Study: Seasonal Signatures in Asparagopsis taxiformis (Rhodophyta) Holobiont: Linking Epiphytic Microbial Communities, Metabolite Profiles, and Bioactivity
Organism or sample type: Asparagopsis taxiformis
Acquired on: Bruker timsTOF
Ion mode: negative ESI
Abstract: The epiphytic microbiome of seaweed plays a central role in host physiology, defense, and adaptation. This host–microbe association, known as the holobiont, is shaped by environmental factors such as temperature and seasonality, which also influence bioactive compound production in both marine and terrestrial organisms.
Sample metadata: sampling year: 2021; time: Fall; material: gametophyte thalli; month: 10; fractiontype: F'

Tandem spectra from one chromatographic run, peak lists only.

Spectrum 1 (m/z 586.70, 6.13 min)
114.99 | 100 / 312.82 | 92 / 126.91 | 82 / 262.90 | 48 / 314.82 | 44 / 270.83 | 37 / 313.82 | 35 / 261.90 | 32 / 268.83 | 32 / 311.82 | 31 / 234.90 | 28 / 113.99 | 24 / 189.92 | 21 / 233.91 | 17

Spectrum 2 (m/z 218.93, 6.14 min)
126.90 | 100 / 218.93 | 9

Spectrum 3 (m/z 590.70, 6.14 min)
114.98 | 100 / 314.81 | 62 / 264.90 | 40 / 262.90 | 33 / 270.83 | 27 / 312.82 | 25 / 313.82 | 23 / 394.74 | 22 / 236.91 | 19 / 268.83 | 19 / 316.81 | 19 / 315.82 | 19 / 396.74 | 19 / 113.99 | 15

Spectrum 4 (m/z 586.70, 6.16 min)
114.98 | 100 / 262.90 | 73 / 312.81 | 72 / 126.91 | 64 / 268.82 | 60 / 113.99 | 48 / 314.81 | 43 / 270.82 | 33 / 311.82 | 33 / 234.90 | 30 / 264.90 | 29 / 313.82 | 29 / 261.91 | 28 / 269.83 | 26

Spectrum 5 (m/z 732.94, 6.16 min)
126.91 | 100 / 101.87 | 2

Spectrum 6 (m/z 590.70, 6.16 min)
314.81 | 100 / 114.98 | 69 / 316.81 | 47 / 270.83 | 41 / 264.90 | 30 / 313.82 | 25 / 312.82 | 24 / 234.91 | 23 / 236.90 | 23 / 262.90 | 22 / 394.74 | 21 / 268.83 | 19 / 113.99 | 17 / 315.82 | 15

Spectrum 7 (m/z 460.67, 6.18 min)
126.91 | 100

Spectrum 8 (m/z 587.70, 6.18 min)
312.82 | 100 / 314.81 | 88 / 114.98 | 86 / 262.90 | 70 / 234.91 | 55 / 313.82 | 52 / 113.99 | 48 / 270.82 | 41 / 268.83 | 37 / 311.82 | 24 / 261.91 | 23 / 394.74 | 22 / 393.74 | 18 / 126.91 | 16

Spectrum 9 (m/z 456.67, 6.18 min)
126.90 | 100

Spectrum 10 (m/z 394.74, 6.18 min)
126.91 | 100 / 376.16 | 89

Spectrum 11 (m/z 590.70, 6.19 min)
114.98 | 100 / 314.81 | 87 / 270.82 | 41 / 264.90 | 37 / 312.82 | 31 / 262.90 | 30 / 316.81 | 30 / 313.82 | 22 / 396.74 | 21 / 113.99 | 21 / 394.74 | 17 / 268.83 | 15 / 272.82 | 14 / 236.90 | 13

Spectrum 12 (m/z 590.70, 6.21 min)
114.98 | 100 / 314.81 | 97 / 270.82 | 39 / 316.81 | 38 / 262.90 | 35 / 264.90 | 33 / 312.82 | 32 / 313.82 | 28 / 113.99 | 25 / 236.90 | 24 / 234.91 | 23 / 396.74 | 19 / 315.82 | 19 / 268.83 | 16

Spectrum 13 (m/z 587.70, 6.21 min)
114.98 | 100 / 312.82 | 98 / 314.81 | 56 / 262.90 | 47 / 313.82 | 38 / 113.99 | 35 / 268.83 | 33 / 234.91 | 32 / 270.82 | 24 / 394.74 | 23 / 311.82 | 19 / 269.83 | 18 / 261.91 | 14 / 264.90 | 14

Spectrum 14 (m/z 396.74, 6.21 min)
126.91 | 100

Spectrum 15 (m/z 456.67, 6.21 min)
180.00 | 100 / 102.01 | 79 / 214.94 | 60

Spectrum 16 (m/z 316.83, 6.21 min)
316.74 | 100

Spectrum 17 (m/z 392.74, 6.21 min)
126.91 | 100 / 285.19 | 90

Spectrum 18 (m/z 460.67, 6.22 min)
126.90 | 100 / 275.12 | 40

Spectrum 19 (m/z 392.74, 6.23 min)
126.91 | 100

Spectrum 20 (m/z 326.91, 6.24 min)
118.91 | 100

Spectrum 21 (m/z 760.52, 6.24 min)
462.75 | 100 / 460.75 | 90 / 760.51 | 44 / 464.75 | 31 / 126.91 | 30 / 461.76 | 23 / 459.76 | 22 / 678.59 | 17 / 463.75 | 16 / 512.67 | 16 / 680.60 | 16 / 312.84 | 15 / 382.82 | 12 / 164.92 | 11

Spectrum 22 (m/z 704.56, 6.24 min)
406.81 | 100 / 408.81 | 75 / 126.91 | 55 / 405.81 | 35 / 292.82 | 30 / 407.81 | 23 / 290.82 | 15 / 278.90 | 13 / 114.99 | 12 / 276.80 | 8 / 242.90 | 7

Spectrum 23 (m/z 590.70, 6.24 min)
114.98 | 100 / 314.81 | 92 / 316.81 | 39 / 270.82 | 36 / 312.82 | 32 / 264.90 | 30 / 262.90 | 29 / 113.99 | 25 / 234.91 | 23 / 313.82 | 21 / 315.82 | 18 / 396.74 | 17 / 394.74 | 16 / 236.90 | 13

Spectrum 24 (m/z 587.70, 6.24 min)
312.82 | 100 / 114.98 | 97 / 314.81 | 73 / 262.90 | 52 / 313.82 | 40 / 268.83 | 38 / 270.83 | 32 / 113.99 | 32 / 234.91 | 30 / 264.90 | 25 / 394.74 | 25 / 311.82 | 22 / 269.83 | 17 / 392.74 | 14

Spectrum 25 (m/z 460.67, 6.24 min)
126.91 | 100

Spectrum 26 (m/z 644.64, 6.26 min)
126.91 | 100 / 278.97 | 33 / 358.87 | 33 / 182.83 | 25

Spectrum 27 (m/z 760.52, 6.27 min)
462.75 | 100 / 460.75 | 62 / 461.75 | 22 / 126.91 | 15 / 464.75 | 15 / 760.52 | 14 / 459.75 | 12 / 312.83 | 12 / 680.59 | 12 / 463.75 | 10 / 314.83 | 9 / 310.84 | 8 / 330.85 | 8 / 758.52 | 7

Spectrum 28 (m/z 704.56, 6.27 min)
406.81 | 100 / 408.81 | 84 / 126.90 | 65 / 290.82 | 28 / 405.81 | 28 / 407.81 | 26 / 292.82 | 21 / 114.98 | 10 / 278.90 | 10 / 280.89 | 8 / 199.98 | 7 / 281.90 | 7

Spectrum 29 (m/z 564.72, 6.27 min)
126.91 | 100 / 515.37 | 20

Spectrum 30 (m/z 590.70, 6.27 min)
114.98 | 100 / 314.81 | 91 / 270.82 | 40 / 262.90 | 40 / 264.90 | 33 / 312.82 | 29 / 316.81 | 29 / 313.82 | 24 / 315.82 | 22 / 234.91 | 19 / 113.99 | 18 / 236.90 | 18 / 394.74 | 16 / 396.74 | 14
